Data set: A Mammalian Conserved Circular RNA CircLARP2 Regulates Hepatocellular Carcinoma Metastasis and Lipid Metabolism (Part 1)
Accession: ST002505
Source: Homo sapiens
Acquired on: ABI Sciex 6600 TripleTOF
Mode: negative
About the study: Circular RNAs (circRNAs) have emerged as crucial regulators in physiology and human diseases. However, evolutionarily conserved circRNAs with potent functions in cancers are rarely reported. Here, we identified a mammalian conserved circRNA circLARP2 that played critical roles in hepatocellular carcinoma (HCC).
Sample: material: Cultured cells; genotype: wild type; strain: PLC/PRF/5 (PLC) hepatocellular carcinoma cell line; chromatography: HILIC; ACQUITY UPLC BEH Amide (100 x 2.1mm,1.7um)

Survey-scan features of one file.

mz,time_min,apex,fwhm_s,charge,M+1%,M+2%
193.025,8.99,1.9e3,4,1,16,-
426.018,8.99,1.7e3,2,-,-,-
242.079,9.00,1.9e3,30,-,-,-
176.934,9.02,1.2e3,3,-,-,-
426.021,9.02,1.8e3,6,1,15,-
372.969,9.02,1.7e3,21,-,-,-
323.028,9.03,1.1e3,4,-,-,-
204.033,9.03,1.9e3,55,-,-,-
247.038,9.04,1.6e3,3,-,-,-
239.014,9.04,2.5e3,4,-,-,-
300.051,9.04,1.8e3,2,-,-,-
112.012,9.04,9.7e2,14,-,-,-
145.098,9.05,2.8e3,27,1,10,-
248.023,9.05,1.3e3,12,-,-,-
193.023,9.05,1.8e3,2,-,-,-
350.101,9.06,2.5e3,9,-,-,-
190.017,9.06,1.0e3,21,-,-,-
112.040,9.07,1.7e3,31,-,-,-
61.017,9.07,2.2e3,32,-,-,-
387.119,9.07,1.4e3,3,-,-,-
300.049,9.08,2.1e3,10,-,-,-
247.042,9.09,1.4e3,4,-,-,-
193.023,9.10,2.0e3,16,-,-,-
483.103,9.10,9.6e2,11,-,-,-
171.138,9.11,9.6e2,2,-,-,-
426.080,9.12,2.3e3,10,-,-,-
248.020,9.12,1.0e3,3,-,-,-
217.001,9.12,1.5e3,3,-,-,-
385.009,9.12,1.2e3,3,-,-,-
154.947,9.13,1.3e3,8,1,10,-
565.046,9.13,9.6e2,12,1,41,-
426.022,9.13,1.5e3,16,-,-,-
234.912,9.14,2.1e3,10,-,-,-
611.150,9.14,1.0e3,4,-,-,-
296.037,9.15,2.7e3,49,-,-,-
387.119,9.15,1.3e3,8,-,-,-
372.972,9.16,1.3e3,3,-,-,-
346.055,9.16,2.1e3,17,-,-,-
387.113,9.19,1.2e3,3,1,28,-
426.083,9.19,2.0e3,12,-,-,-
